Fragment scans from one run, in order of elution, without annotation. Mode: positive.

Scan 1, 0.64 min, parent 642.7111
Ion m/z      I %
191.0425     4.4
200.0414     11.7
220.1145     6.6
272.0681     22.6
279.0339     4.8
281.0718     14.5
337.1160     5.0
344.0874     5.6
353.0917     14.4
354.0910     6.6
362.0963     100.0
363.0959     8.6
365.1037     11.3
433.0497     4.8

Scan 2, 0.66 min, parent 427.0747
Ion m/z      I %
138.0854     7.1
158.9954     11.1
170.9974     12.7
182.0337     7.4
185.0105     9.0
189.0040     17.8
203.0215     14.5
207.0228     11.8
219.0168     26.7
237.0289     12.9
261.0287     56.6
279.0396     100.0
280.0389     7.9
321.0472     10.7

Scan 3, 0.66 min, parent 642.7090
Ion m/z      I %
171.0267     8.0
191.0411     5.3
200.0422     8.1
263.0569     5.4
272.0628     22.1
274.0907     5.9
281.0689     10.6
292.1006     6.2
321.0508     7.4
332.0830     5.1
353.0882     15.5
354.1081     9.1
362.0970     100.0
365.1068     7.5

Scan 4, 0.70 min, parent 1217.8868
Ion m/z      I %
204.0869     8.3
343.1242     12.6
360.1512     6.7
362.0941     100.0
363.0855     5.4
365.1060     20.5
366.1048     8.4
533.1528     49.3
533.6598     30.0
534.1519     9.9
535.1546     5.3
704.2094     6.7
704.7081     12.0
876.2962     14.0

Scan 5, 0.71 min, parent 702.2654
Ion m/z      I %
127.0405     3.8
145.0501     16.0
163.0603     35.3
164.0636     4.7
263.0659     3.3
272.0640     11.5
281.0684     8.3
325.1121     17.1
343.1208     6.6
344.0863     5.5
353.0896     19.3
362.0969     100.0
363.1010     9.4
365.1052     25.1

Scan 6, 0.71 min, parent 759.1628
Ion m/z      I %
261.0284     30.6
279.0401     48.8
321.0483     74.9
322.0646     12.7
393.0725     19.3
417.0468     52.4
419.0389     16.4
435.0604     38.1
437.0519     14.1
483.1040     100.0
484.1093     20.9
492.1050     10.3
603.1389     73.6
604.1481     15.1

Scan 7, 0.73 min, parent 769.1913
Ion m/z      I %
261.0329     13.1
279.0430     7.3
321.0490     48.4
362.0956     8.0
365.1031     15.1
370.0301     7.3
393.0811     7.5
425.0768     6.2
427.0785     31.1
483.1015     100.0
484.1094     8.6
603.1428     28.1
604.1588     9.7
622.0206     7.8

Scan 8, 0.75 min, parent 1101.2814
Ion m/z      I %
279.0333     9.6
321.0420     12.9
417.0439     14.1
435.0581     10.5
437.0533     7.8
483.1063     37.5
484.0968     8.6
603.1439     100.0
604.1495     19.9
605.1430     11.7
723.1857     27.2
759.1628     64.6
760.1653     10.2
761.1639     24.6

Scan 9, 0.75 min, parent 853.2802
Ion m/z      I %
138.0560     8.3
168.0877     4.6
204.0869     43.6
217.0843     4.8
365.1060     36.8
366.1081     8.0
366.1399     10.8
511.1602     100.0
511.2389     5.0
512.1952     20.1
513.1744     6.3
531.0234     4.9
603.1351     5.4
722.1658     5.1

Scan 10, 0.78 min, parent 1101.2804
Ion m/z      I %
279.0428     8.5
321.0526     14.2
365.1135     15.0
417.0503     28.9
435.0579     20.0
437.0597     8.5
483.1034     25.4
484.1165     7.6
603.1487     100.0
604.1532     29.6
723.1888     21.8
759.1630     36.9
760.1593     13.2
761.1554     11.1

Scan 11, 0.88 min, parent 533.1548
Ion m/z      I %
152.0270     6.3
182.0341     11.1
191.0379     26.6
200.0459     22.3
254.0546     6.9
261.0289     11.7
263.0607     20.5
272.0659     45.6
279.0395     10.6
281.0706     21.9
321.0525     8.4
344.0893     12.3
353.0938     25.9
362.0963     100.0

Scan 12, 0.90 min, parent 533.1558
Ion m/z      I %
182.0332     19.1
191.0385     45.1
200.0467     20.9
261.0255     24.8
263.0619     21.6
272.0648     57.9
279.0424     11.7
281.0724     23.4
321.0487     11.2
344.0885     14.8
353.0907     41.8
362.0954     100.0
363.0943     8.3
364.0952     10.1

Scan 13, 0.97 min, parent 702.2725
Ion m/z      I %
85.0316      5.7
145.0520     19.3
163.0593     22.1
191.0372     6.9
272.0655     8.4
325.1114     19.8
332.0810     4.7
343.1237     8.1
344.0871     4.7
353.0900     10.2
354.0927     6.9
362.0962     100.0
363.0967     13.0
365.1040     20.2

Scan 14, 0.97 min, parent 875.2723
Ion m/z      I %
318.9925     6.2
362.0964     100.0
363.1013     13.9
364.0889     6.5
365.1035     13.9
443.1028     4.6
512.2026     5.2
533.1064     5.8
533.1846     5.8
533.6586     9.5
569.0273     5.5
569.2088     4.7
598.0613     4.1
836.9576     4.0

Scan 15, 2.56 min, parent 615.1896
Ion m/z      I %
225.8898     3.0
232.0733     2.9
279.0907     3.3
301.0735     19.8
302.0775     5.1
320.0751     3.3
337.1034     100.0
337.1731     3.4
338.1046     24.7
402.9410     5.2
438.0496     3.3
443.0306     3.3
489.1498     2.9
588.9437     3.5

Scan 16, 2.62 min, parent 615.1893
Ion m/z      I %
204.0439     5.8
279.0978     5.6
301.0732     24.1
302.0742     7.9
337.1043     100.0
338.1074     28.8
339.1118     8.3
340.1161     6.5
355.9050     7.0
358.9564     6.5
371.0389     5.4
396.9039     6.7
439.9724     6.3
594.9951     6.3

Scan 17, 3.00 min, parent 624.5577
Ion m/z      I %
331.9556     1.7
393.9695     4.0
413.9738     2.5
415.9734     2.4
455.9881     3.3
457.9855     1.2
475.9919     3.8
477.9889     5.5
478.9852     1.3
540.0046     17.1
541.0067     1.6
558.0187     4.3
622.0290     100.0
623.0325     16.9

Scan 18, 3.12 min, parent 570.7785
Ion m/z      I %
86.0992      14.1
110.0718     30.1
153.1011     25.8
156.0779     100.0
181.1377     12.3
183.1494     12.4
240.1340     26.3
280.1706     11.5
298.1757     13.5
345.1752     13.6
371.2268     41.8
440.2407     10.0
468.2846     10.9
527.2512     10.2

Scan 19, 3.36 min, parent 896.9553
Ion m/z      I %
116.0720     66.6
183.1499     32.1
211.1429     30.4
240.1324     50.6
295.1397     38.1
298.1746     52.1
354.2121     31.4
370.1741     34.6
371.2326     100.0
441.2105     67.9
556.2756     40.8
868.1971     34.0
868.4416     30.3
896.9501     43.4

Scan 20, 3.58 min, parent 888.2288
Ion m/z      I %
115.1004     8.8
120.0802     14.6
183.1506     31.0
190.1379     9.2
197.1292     8.0
211.1430     23.9
219.1136     16.4
240.1037     8.7
286.1753     100.0
287.1826     9.3
385.2411     19.3
456.9108     7.8
687.3134     16.2
811.5870     7.6

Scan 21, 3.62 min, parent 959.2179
Ion m/z      I %
183.1473     20.5
189.1232     8.2
211.1440     29.0
286.1759     100.0
287.1791     13.3
385.2445     5.7
401.2343     2.6
504.7702     2.6
825.8868     2.8
858.3932     5.3
858.6617     3.2
858.8876     3.6
859.3982     5.5
863.3938     2.4

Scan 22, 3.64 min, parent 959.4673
Ion m/z      I %
183.1490     20.4
184.1524     4.2
189.1212     9.6
211.1428     24.9
212.1478     3.5
286.1749     100.0
287.1796     9.4
287.2093     3.4
288.1811     3.1
401.2385     3.3
643.9990     3.8
788.1252     3.6
858.6543     3.4
858.9161     3.4

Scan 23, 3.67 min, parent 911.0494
Ion m/z      I %
120.0808     7.4
183.1478     13.7
189.1216     8.9
190.1282     4.2
211.1436     6.0
233.1618     16.1
234.1656     8.9
286.1760     100.0
287.1815     7.2
348.1518     5.2
385.2454     4.3
529.2501     4.5
680.3080     4.2
754.3688     4.7

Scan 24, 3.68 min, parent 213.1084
Ion m/z      I %
77.0415      13.2
105.0344     100.0
105.0615     8.0
106.0509     6.3
116.9856     5.5
128.9854     7.8
135.0081     5.6
149.0206     6.9
149.0594     38.9
150.0674     6.8
152.9806     9.6
168.9835     6.3
175.9400     7.8
194.9461     6.7

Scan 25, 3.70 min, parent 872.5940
Ion m/z      I %
157.1338     48.2
158.1454     9.5
183.1471     24.5
184.1521     10.9
189.1215     7.4
211.1449     23.9
240.1324     9.1
244.0947     8.6
286.1756     100.0
379.7044     6.8
386.2492     10.7
429.2231     8.2
585.3497     8.1
591.4113     7.1

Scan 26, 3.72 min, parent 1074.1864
Ion m/z      I %
183.1486     20.7
211.1432     8.8
212.1512     5.5
244.0928     8.5
286.1768     100.0
287.1818     11.9
385.2479     7.6
669.9424     4.6
820.4811     5.5
902.7608     5.0
939.7572     9.0
940.7810     4.6
941.0992     6.1
979.7859     8.9

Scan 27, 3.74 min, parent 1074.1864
Ion m/z      I %
101.0712     5.9
183.1493     26.4
189.1280     7.6
211.1436     27.5
215.1343     6.1
286.1763     100.0
287.1807     12.6
474.1961     5.4
686.4233     5.6
751.2988     5.7
863.0529     5.6
940.1117     8.0
940.4363     7.7
1012.1453    5.8

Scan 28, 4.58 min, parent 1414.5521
Ion m/z      I %
183.1508     76.1
185.1656     46.5
211.1450     63.7
213.1592     77.8
226.1209     38.5
310.2119     100.0
354.1794     30.5
395.2970     30.0
423.2930     53.8
453.2426     38.9
552.3099     36.4
862.4704     23.7
1361.0249    23.7
1414.5493    77.9

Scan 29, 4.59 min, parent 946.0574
Ion m/z      I %
183.1482     77.1
185.1643     57.9
205.1169     44.4
211.1454     74.4
213.1589     100.0
226.1183     58.1
298.1753     43.2
310.2123     61.8
354.1745     89.1
408.2236     45.5
453.2456     76.2
552.3149     84.4
564.3148     44.7
862.4796     46.8

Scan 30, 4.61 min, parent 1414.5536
Ion m/z      I %
183.1504     58.5
185.1671     26.0
211.1436     60.7
213.1590     74.9
226.1188     20.4
310.2116     100.0
311.2115     29.2
354.1776     35.5
395.2998     33.2
423.2948     45.2
453.2438     47.4
454.2474     20.7
552.3123     38.5
1414.5601    56.2

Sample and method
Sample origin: Homo sapiens
Acquired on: maXis
Study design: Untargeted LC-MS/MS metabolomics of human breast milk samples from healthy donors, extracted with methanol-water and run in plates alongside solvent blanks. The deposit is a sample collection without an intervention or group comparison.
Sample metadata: method: positive ESI, C18 RP-UPLC, maXis Impact, 10 uL injection; extract: methanol-water (4:1); material: breast milk; clinical group: healthy
